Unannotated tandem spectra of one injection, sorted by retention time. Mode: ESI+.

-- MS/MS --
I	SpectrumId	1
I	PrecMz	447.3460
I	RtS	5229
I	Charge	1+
# m/z (Th)	Relative intensity
82.997	206
85.042	2260
99.014	2178
141.026	8262
148.913	776
166.971	140
289.062	10000
289.696	181
307.131	3774
387.241	192
429.463	396
431.287	204

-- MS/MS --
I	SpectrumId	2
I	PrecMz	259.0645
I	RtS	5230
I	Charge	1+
# m/z (Th)	Relative intensity
72.057	1046
81.029	620
116.133	552
122.863	1077
157.052	6729
169.170	3167
174.046	4485
181.201	1220
197.171	1346
198.117	1025
199.169	7134
203.256	873
217.099	8286
241.265	7954
242.214	10000

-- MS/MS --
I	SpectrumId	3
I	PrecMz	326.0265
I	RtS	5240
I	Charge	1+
# m/z (Th)	Relative intensity
153.070	468
171.079	123
215.026	242
222.994	385
223.978	727
224.979	7402
228.094	233
233.036	746
248.973	184
251.046	365
266.005	3750
266.989	10000

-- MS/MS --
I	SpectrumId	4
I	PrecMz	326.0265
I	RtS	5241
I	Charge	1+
# m/z (Th)	Relative intensity
111.848	624
157.072	687
161.084	845
176.828	595
179.088	1222
183.028	1315
197.116	787
205.081	591
237.189	1124
241.144	1792
252.195	1504
264.073	910
266.109	3516
267.078	1917
268.098	886
271.171	810
284.315	952
290.329	1302
296.259	582
307.316	1985
308.273	10000
309.280	2791

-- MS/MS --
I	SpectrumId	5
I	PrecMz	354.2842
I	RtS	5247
# m/z (Th)	Relative intensity
103.096	10000
123.137	217
145.139	125
163.826	125
165.156	261
175.014	6504
175.940	149
184.064	144
194.032	118
211.168	168
238.275	175
248.259	144
264.267	122
266.253	222
277.340	179
283.302	148
294.236	219
296.293	364
318.344	338
335.369	118
336.257	1824
337.219	3142

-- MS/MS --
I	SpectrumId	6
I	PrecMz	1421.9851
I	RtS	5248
# m/z (Th)	Relative intensity
562.441	3678
573.662	3285
811.082	6580
875.571	5167
1029.295	5347
1092.244	3055
1115.225	8583
1120.147	2769
1160.287	4178
1174.131	4043
1245.704	9844
1281.286	6269
1347.311	2500
1361.474	10000
1364.377	4798
1373.539	8561
1377.148	7725
1386.564	7434
1390.527	5602
1394.306	6286
1403.226	3753
1404.651	6485

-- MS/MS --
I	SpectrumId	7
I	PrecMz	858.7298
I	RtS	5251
# m/z (Th)	Relative intensity
184.029	10000
530.216	301
574.439	757
575.279	674
576.465	294
601.766	643
602.550	1215
603.448	295
616.892	292
631.469	353
666.555	301
698.303	352
717.702	394
773.490	1204
774.575	1033
798.848	826
800.658	624
822.906	369
829.265	341
839.833	562
840.877	1508
841.779	1456

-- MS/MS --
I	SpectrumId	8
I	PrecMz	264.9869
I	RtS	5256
# m/z (Th)	Relative intensity
83.032	241
97.052	498
111.109	276
123.064	189
125.107	289
135.125	349
141.128	281
149.163	1055
151.129	1031
155.111	583
161.058	182
169.209	322
191.220	316
205.178	1345
207.128	355
208.186	256
219.115	338
223.046	392
229.233	284
237.207	246
247.243	10000
248.192	932

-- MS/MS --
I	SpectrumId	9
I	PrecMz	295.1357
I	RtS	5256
# m/z (Th)	Relative intensity
95.086	2461
138.001	6382
162.002	2559
178.975	4379
179.027	10000
180.916	2972
207.099	4786
226.978	2489
235.128	3237
237.057	4020
277.141	6133
277.213	7192

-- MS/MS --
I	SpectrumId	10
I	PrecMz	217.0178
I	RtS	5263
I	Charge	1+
# m/z (Th)	Relative intensity
89.049	560
155.034	4546
157.033	10000
159.167	1266
173.223	8223
174.969	2030
199.166	1909

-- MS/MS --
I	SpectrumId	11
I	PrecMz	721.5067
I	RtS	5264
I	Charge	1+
# m/z (Th)	Relative intensity
184.019	1503
184.980	1104
469.325	1698
489.597	1132
537.567	1141
539.468	1108
580.620	1125
597.742	1837
606.571	1843
633.667	1090
636.493	2412
637.492	1274
658.847	1282
659.916	1100
661.665	5059
662.777	1191
663.645	1731
677.377	1580
689.766	1797
702.753	3862
703.661	10000
704.814	2766

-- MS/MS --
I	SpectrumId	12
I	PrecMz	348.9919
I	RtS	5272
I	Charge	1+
# m/z (Th)	Relative intensity
133.040	827
148.960	1619
151.086	1841
163.059	1482
194.116	806
213.210	1021
229.023	1003
231.117	1196
239.155	936
243.161	1243
251.247	1034
265.314	1592
267.082	2903
289.298	2350
293.354	894
305.348	2432
306.687	1632
307.289	1193
317.375	909
331.327	10000
332.252	889
340.807	1858

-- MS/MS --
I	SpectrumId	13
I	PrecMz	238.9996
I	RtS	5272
# m/z (Th)	Relative intensity
116.968	5327
117.971	1766
134.977	257
138.000	5049
138.127	229
138.984	427
139.111	199
156.011	460
162.000	2776
164.144	224
179.027	8574
180.011	367
180.995	3281
181.084	263
182.154	1721
195.036	2537
196.039	8960
196.169	753
197.041	10000
221.202	632
222.186	762
239.000	5820

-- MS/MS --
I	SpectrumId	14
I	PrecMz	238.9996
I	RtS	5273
# m/z (Th)	Relative intensity
97.136	266
123.094	762
124.053	465
133.047	947
138.068	287
139.152	777
153.133	289
164.125	600
165.171	495
175.184	399
177.112	742
178.060	597
179.114	10000
181.165	906
182.159	539
193.190	978
195.051	640
196.033	3242
196.969	5591
203.026	721
221.156	9551
222.266	1788

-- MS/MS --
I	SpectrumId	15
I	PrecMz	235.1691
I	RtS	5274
# m/z (Th)	Relative intensity
113.131	314
120.069	213
121.164	166
129.161	169
138.106	399
157.051	779
165.195	738
174.152	586
175.067	917
177.091	945
179.058	519
189.218	371
191.181	255
192.109	1202
193.046	10000
217.262	6665

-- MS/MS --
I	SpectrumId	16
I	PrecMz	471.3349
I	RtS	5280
# m/z (Th)	Relative intensity
137.079	1618
258.223	1657
267.305	1435
270.262	4766
271.342	2523
281.154	2171
315.229	1246
325.404	1710
329.294	2872
330.404	2342
331.207	2326
341.246	3081
383.274	3601
386.176	2069
387.117	3198
389.152	1714
411.149	6647
413.255	3017
427.390	1527
435.498	2699
453.435	10000
454.422	3659

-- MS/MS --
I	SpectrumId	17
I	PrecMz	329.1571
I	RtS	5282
# m/z (Th)	Relative intensity
135.169	969
136.967	1025
167.089	1135
177.002	1548
181.138	5850
183.123	2396
187.199	3467
197.106	4617
233.191	1553
244.992	1042
247.145	3027
251.130	4922
253.098	6704
255.230	9565
256.143	1060
268.306	1785
269.205	5083
270.100	1421
271.109	3130
283.084	2539
311.323	10000
312.165	4470

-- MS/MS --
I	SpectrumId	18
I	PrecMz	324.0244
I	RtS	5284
# m/z (Th)	Relative intensity
155.085	1779
168.064	1470
180.123	1185
182.162	2030
189.018	1602
199.142	2551
233.148	1462
237.157	2534
239.011	1897
250.185	1880
252.269	1631
264.248	2759
265.126	2004
266.081	2612
267.075	1836
268.295	1965
271.139	1257
279.135	2126
295.340	1661
305.351	3518
306.243	10000
307.374	5869

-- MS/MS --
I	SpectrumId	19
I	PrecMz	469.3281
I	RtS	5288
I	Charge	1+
# m/z (Th)	Relative intensity
170.956	585
309.161	522
329.221	10000
330.267	1439
337.412	435
339.196	644
343.217	414
349.217	581
353.205	374
383.911	518
387.197	477
391.299	437
395.135	1193
407.404	899
409.179	2818
411.091	964
433.431	1214
434.440	616
450.470	1338
451.354	5702
452.343	1735
461.232	875

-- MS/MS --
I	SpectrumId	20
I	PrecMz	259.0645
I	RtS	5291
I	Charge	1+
# m/z (Th)	Relative intensity
104.980	521
121.049	354
135.057	1371
150.065	301
157.045	2959
173.991	417
175.102	1541
177.011	769
189.103	498
198.220	782
199.142	4788
201.098	876
213.218	1454
215.096	5176
217.052	10000
241.187	9062
242.303	1076

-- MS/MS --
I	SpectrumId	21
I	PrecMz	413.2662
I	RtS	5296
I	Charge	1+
# m/z (Th)	Relative intensity
129.035	961
171.035	929
181.132	1007
189.049	1085
209.212	900
255.196	793
267.133	768
268.224	797
269.012	853
273.177	1613
301.175	10000
302.226	682
331.203	1157
335.293	823
349.255	909
353.273	3135
355.299	1495
371.228	893
377.448	1032
395.396	6328
396.256	1790
403.938	1892

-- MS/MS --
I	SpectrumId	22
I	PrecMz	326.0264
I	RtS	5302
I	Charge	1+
# m/z (Th)	Relative intensity
109.062	829
122.108	574
144.066	573
183.124	533
185.164	558
194.213	773
206.214	496
209.190	550
238.212	1138
244.234	2003
251.206	1504
252.258	549
266.119	2076
267.189	1674
268.113	858
269.301	715
272.216	546
280.234	1074
282.268	1761
307.332	1664
308.239	10000
309.227	4758

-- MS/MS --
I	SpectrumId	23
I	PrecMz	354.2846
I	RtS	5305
# m/z (Th)	Relative intensity
97.049	135
103.016	10000
111.112	141
119.056	193
163.072	171
175.033	5732
267.093	183
269.133	271
273.311	158
294.200	609
295.280	102
296.235	229
300.221	104
309.260	124
310.178	228
312.351	232
322.236	141
326.199	146
336.242	2191
337.323	3411

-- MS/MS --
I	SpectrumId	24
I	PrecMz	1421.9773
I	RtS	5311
# m/z (Th)	Relative intensity
430.410	6404
494.241	5498
719.794	3278
773.827	4007
1108.821	3433
1137.409	5017
1231.401	2472
1244.400	3641
1278.786	9415
1287.800	2638
1333.604	7288
1354.742	3379
1359.144	3694
1360.020	4690
1361.631	4783
1362.372	2703
1377.528	2302
1384.036	2188
1386.089	2601
1403.612	10000
1404.496	2610
1410.530	2618

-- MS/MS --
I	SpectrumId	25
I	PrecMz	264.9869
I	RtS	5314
# m/z (Th)	Relative intensity
95.085	355
97.101	490
109.101	319
111.117	293
121.101	190
123.117	314
125.096	155
125.935	232
135.117	423
137.133	250
139.111	163
149.132	361
153.126	196
163.148	201
221.993	600
222.977	10000
223.978	7417
224.979	2386
241.987	251
247.163	164
247.242	1317
264.987	7695

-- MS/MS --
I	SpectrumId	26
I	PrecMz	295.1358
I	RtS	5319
# m/z (Th)	Relative intensity
95.038	576
137.138	860
151.062	581
155.083	928
159.124	512
176.208	873
179.206	1066
207.174	776
221.054	532
225.178	575
231.222	911
235.168	2510
237.217	1804
238.165	536
239.162	798
249.194	1490
251.264	796
253.312	1022
259.109	1277
267.194	583
277.184	10000
278.308	2134

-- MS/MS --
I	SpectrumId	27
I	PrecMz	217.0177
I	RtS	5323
# m/z (Th)	Relative intensity
114.022	1092
115.071	1437
129.016	596
133.083	960
140.093	1108
155.027	3843
156.082	282
157.079	10000
158.063	2676
158.924	1138
163.202	412
173.161	4607
173.961	384
175.117	1420
185.153	419
199.182	6152

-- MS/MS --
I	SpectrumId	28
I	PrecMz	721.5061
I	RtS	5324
# m/z (Th)	Relative intensity
183.967	2844
397.277	1262
461.419	1741
576.701	1237
587.606	1766
595.368	1396
601.581	1631
603.531	1902
619.532	1306
630.797	1159
633.538	1615
636.605	4058
637.237	1899
639.061	2886
645.541	1272
647.682	1368
653.617	1190
661.589	3848
663.611	1443
686.792	1816
703.682	10000
704.648	3015

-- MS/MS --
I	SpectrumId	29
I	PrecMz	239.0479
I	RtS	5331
# m/z (Th)	Relative intensity
116.968	3950
117.971	1357
120.973	224
124.113	382
133.085	261
134.979	281
138.000	5547
138.984	397
156.011	577
162.001	2494
164.144	294
179.027	8262
180.012	314
180.995	3298
182.154	2275
195.036	1225
196.040	5000
196.170	612
196.956	209
197.041	10000
221.202	622
222.185	693

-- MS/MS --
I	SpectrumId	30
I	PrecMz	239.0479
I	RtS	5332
# m/z (Th)	Relative intensity
81.106	420
89.100	626
111.036	601
124.103	1015
125.169	812
133.036	2079
137.024	412
149.046	494
154.117	692
175.151	544
177.222	857
179.045	10000
181.141	459
182.183	1304
193.123	1434
195.173	1700
196.098	1595
197.087	6821
203.246	1390
211.203	512
221.218	9922
222.252	2646

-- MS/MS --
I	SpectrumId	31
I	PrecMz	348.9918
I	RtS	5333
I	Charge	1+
# m/z (Th)	Relative intensity
133.052	373
141.092	577
148.993	475
164.895	1003
179.138	672
193.075	894
195.134	356
247.116	668
251.157	802
261.281	404
263.939	373
266.912	1400
288.312	751
289.215	1147
291.220	604
293.164	550
305.070	669
307.249	1091
308.102	455
313.343	1451
331.205	10000
332.157	898

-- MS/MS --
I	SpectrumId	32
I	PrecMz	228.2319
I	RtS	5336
# m/z (Th)	Relative intensity
58.071	1373
109.047	637
115.052	730
136.027	343
138.182	411
141.058	1227
142.922	889
152.135	1311
154.128	1405
163.130	703
167.115	1384
168.184	3813
168.944	1080
170.221	4446
182.027	515
186.116	5889
193.150	2255
195.251	797
198.032	685
200.175	845
210.207	10000
211.177	4736

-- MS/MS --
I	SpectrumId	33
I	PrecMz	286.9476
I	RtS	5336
# m/z (Th)	Relative intensity
104.992	10000
162.973	337
177.067	2216
204.957	281
205.045	635
224.964	362
229.120	225

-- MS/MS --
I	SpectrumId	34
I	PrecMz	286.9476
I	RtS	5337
# m/z (Th)	Relative intensity
100.073	948
105.035	9316
131.099	1874
134.094	2021
139.068	3296
147.036	1135
149.124	2201
159.121	1102
173.174	2422
195.063	1605
199.158	3164
205.059	1965
227.275	3235
229.178	3777
243.179	961
243.993	2708
245.139	7749
252.290	1296
258.184	2288
260.181	1890
269.195	10000
270.175	2861

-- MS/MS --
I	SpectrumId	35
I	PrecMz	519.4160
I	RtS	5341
# m/z (Th)	Relative intensity
123.106	682
155.104	720
263.185	845
327.326	658
387.285	657
413.361	1049
419.441	682
434.114	861
435.226	1373
437.271	1746
443.413	1415
445.430	1005
451.210	682
457.675	1567
459.417	4199
461.425	699
469.479	761
474.433	719
477.226	1183
483.341	991
501.462	10000
502.368	3352

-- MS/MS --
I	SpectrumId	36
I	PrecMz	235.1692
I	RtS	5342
# m/z (Th)	Relative intensity
108.926	139
109.101	98
114.952	474
116.968	117
121.101	50
128.967	57
130.983	127
132.963	1111
133.101	50
156.999	864
175.010	166
179.107	916
193.020	3594
217.194	93
235.169	10000

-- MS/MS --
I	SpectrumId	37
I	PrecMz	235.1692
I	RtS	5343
# m/z (Th)	Relative intensity
113.040	461
123.075	570
138.057	881
150.071	215
151.200	414
153.126	295
156.976	137
161.191	150
162.014	109
165.172	249
174.140	155
175.120	2041
177.102	1030
179.083	558
189.216	489
193.041	10000
194.083	257
199.172	440
207.122	188
217.211	3962
218.190	756

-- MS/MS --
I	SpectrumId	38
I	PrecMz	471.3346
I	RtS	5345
# m/z (Th)	Relative intensity
253.187	951
270.291	1786
271.241	2997
288.926	1266
329.204	1340
330.259	1176
331.095	1254
338.178	1036
339.358	1529
371.400	1204
383.314	1517
386.114	3267
387.451	986
389.164	2861
397.385	2357
411.291	4757
412.372	963
413.336	1492
414.114	1012
430.211	981
453.374	10000
454.336	3338

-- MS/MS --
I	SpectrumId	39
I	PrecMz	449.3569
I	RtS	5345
# m/z (Th)	Relative intensity
111.118	509
111.149	480
124.974	488
127.165	424
130.027	460
149.022	514
150.026	604
205.144	468
211.078	493
228.028	521
266.944	412
296.860	528
334.175	572
375.164	491
378.780	391
385.337	567
412.128	484
449.359	10000

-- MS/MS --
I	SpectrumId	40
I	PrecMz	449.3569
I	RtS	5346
# m/z (Th)	Relative intensity
86.082	697
99.090	581
141.010	2522
142.098	2025
148.995	426
289.230	599
290.138	2405
291.133	2296
308.150	685
309.257	818
331.198	432
359.029	477
363.690	384
365.100	920
367.000	1241
387.277	559
389.253	2949
391.266	1538
413.430	1022
431.371	10000
433.675	383
440.896	399

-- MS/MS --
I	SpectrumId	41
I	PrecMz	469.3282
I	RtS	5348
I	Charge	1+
# m/z (Th)	Relative intensity
170.963	1016
195.136	569
249.189	378
311.195	413
325.282	415
329.174	10000
330.230	2331
337.159	921
339.182	472
351.286	513
355.261	554
387.239	1018
395.389	398
409.237	3126
411.211	1031
427.443	422
433.368	408
450.474	1660
451.405	3967
452.361	1998
460.352	982
460.978	375

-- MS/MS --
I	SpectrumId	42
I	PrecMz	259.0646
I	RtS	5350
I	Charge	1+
# m/z (Th)	Relative intensity
113.110	454
124.029	723
135.076	2358
149.106	2627
151.956	1049
156.990	1206
159.154	1099
161.167	1131
163.056	865
176.945	1700
183.154	706
185.136	828
199.148	8115
201.159	4470
203.232	2717
213.208	641
223.217	3347
228.918	3054
230.247	530
241.082	10000
241.986	3401

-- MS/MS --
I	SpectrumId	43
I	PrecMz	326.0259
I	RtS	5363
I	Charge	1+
# m/z (Th)	Relative intensity
95.044	748
111.077	881
123.117	743
139.067	832
166.094	1978
182.100	1099
209.049	1080
225.972	1510
238.236	1313
239.184	1135
241.255	1288
251.273	939
255.940	667
266.110	5933
267.122	4219
276.268	679
284.292	1753
291.363	1968
294.197	660
308.259	10000
309.268	4160
318.333	1793

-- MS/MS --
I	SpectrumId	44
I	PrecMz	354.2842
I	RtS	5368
# m/z (Th)	Relative intensity
103.025	10000
123.084	106
136.928	120
164.061	193
175.026	4956
222.162	123
247.246	101
258.301	186
266.295	137
268.905	174
272.077	322
280.173	272
283.245	123
285.163	104
287.036	161
294.170	362
295.130	367
296.291	141
304.371	116
318.262	324
336.292	1426
337.205	3931

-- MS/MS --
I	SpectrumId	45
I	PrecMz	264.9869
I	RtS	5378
# m/z (Th)	Relative intensity
95.053	461
109.066	382
121.066	401
123.031	1217
135.138	331
137.102	623
139.075	484
149.057	837
151.141	1218
163.109	832
165.100	338
169.046	359
177.228	605
181.163	326
191.191	469
200.999	350
205.182	703
207.186	478
209.015	408
220.907	1071
237.124	844
247.230	10000

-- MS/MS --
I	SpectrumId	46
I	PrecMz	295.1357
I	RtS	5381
# m/z (Th)	Relative intensity
123.079	999
137.089	450
157.070	567
161.066	454
177.030	362
178.982	1404
183.182	343
191.021	378
219.139	401
221.214	827
233.249	422
235.180	2859
236.146	772
237.120	1135
239.192	915
241.105	312
249.180	821
253.065	344
254.214	383
259.213	855
277.166	10000
278.277	1699

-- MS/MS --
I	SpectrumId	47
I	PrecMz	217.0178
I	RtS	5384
# m/z (Th)	Relative intensity
80.954	340
100.855	272
107.075	587
110.986	2354
115.098	226
127.058	1138
132.169	883
133.005	709
155.062	2966
157.068	10000
157.916	917
158.820	609
171.973	616
173.103	8604
175.040	4387
181.060	424
189.160	744
189.976	466
198.210	328
199.083	7217
200.110	224

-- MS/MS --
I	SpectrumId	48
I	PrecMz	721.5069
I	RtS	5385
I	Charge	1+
# m/z (Th)	Relative intensity
94.905	507
99.916	737
150.026	522
161.181	597
184.073	10000
227.057	672
260.238	751
473.734	577
699.828	748

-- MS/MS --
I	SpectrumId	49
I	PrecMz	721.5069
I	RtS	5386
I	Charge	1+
# m/z (Th)	Relative intensity
184.036	2726
397.430	1366
463.480	1281
465.462	1667
493.357	1510
495.377	2124
527.570	1108
533.415	1198
546.757	1079
560.641	1499
563.544	1141
576.862	2869
579.499	1228
636.440	1616
637.237	4357
639.419	1677
661.823	3801
663.757	4629
665.438	1125
702.886	6710
703.795	10000
704.753	7259

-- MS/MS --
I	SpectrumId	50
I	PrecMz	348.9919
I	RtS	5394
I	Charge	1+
# m/z (Th)	Relative intensity
167.058	889
175.133	518
187.861	483
195.127	1610
223.198	1000
235.296	693
238.176	810
242.029	821
261.259	1729
267.023	1876
275.248	944
289.159	1931
291.120	1777
303.292	1481
305.189	826
307.265	820
308.026	598
321.318	1483
330.371	2883
331.243	10000
332.286	1122
340.760	1472

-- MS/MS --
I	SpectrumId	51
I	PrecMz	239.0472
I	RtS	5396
# m/z (Th)	Relative intensity
100.973	461
111.072	559
123.109	992
128.974	717
133.001	2319
151.145	684
153.960	423
163.118	470
164.120	809
165.175	856
177.124	637
179.088	10000
181.128	1526
182.009	1740
193.141	1139
196.094	1969
197.061	6455
203.188	1272
207.148	787
211.129	518
221.151	9736
222.194	1110

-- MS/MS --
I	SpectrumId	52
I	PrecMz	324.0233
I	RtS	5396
# m/z (Th)	Relative intensity
98.051	136
119.961	140
156.812	123
171.022	128
222.977	1974
239.000	1226
247.959	114
264.003	4443
264.987	10000
265.987	168
289.970	129
306.204	164

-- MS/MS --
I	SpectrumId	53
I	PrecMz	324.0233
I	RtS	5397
# m/z (Th)	Relative intensity
152.144	500
165.125	410
194.133	458
203.069	579
211.124	582
212.100	701
236.144	710
239.134	1198
251.151	576
253.216	569
261.044	383
264.135	3289
265.078	1436
276.188	501
278.284	587
281.847	1157
288.309	1257
294.141	451
304.358	481
305.332	4412
306.225	10000
307.110	4126

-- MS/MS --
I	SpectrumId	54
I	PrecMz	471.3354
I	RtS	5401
# m/z (Th)	Relative intensity
209.033	1095
237.090	824
239.247	921
267.152	811
270.281	1826
271.266	2329
284.178	1535
329.352	3365
330.229	2809
339.290	1321
341.181	1423
383.324	2075
386.146	2541
387.231	1184
389.133	2051
397.163	2919
411.378	7103
412.384	2495
413.240	3233
428.746	997
453.325	10000
454.434	3750

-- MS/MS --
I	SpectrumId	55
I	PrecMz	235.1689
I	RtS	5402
# m/z (Th)	Relative intensity
95.107	304
97.102	329
119.066	123
120.974	1115
135.136	1274
157.126	541
159.084	339
175.171	2146
176.217	1088
177.092	1543
178.021	384
179.148	610
180.097	887
184.111	664
190.979	106
193.019	10000
194.046	1138
217.265	5850

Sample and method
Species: Homo sapiens
Mass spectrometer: LTQ Orbitrap Velos
Treatment: MERS-CoV delta35 mutant infection
Material: Calu-3 2B4 cells
Method: lipidomics, positive mode
Time: 7 hours
Dataset: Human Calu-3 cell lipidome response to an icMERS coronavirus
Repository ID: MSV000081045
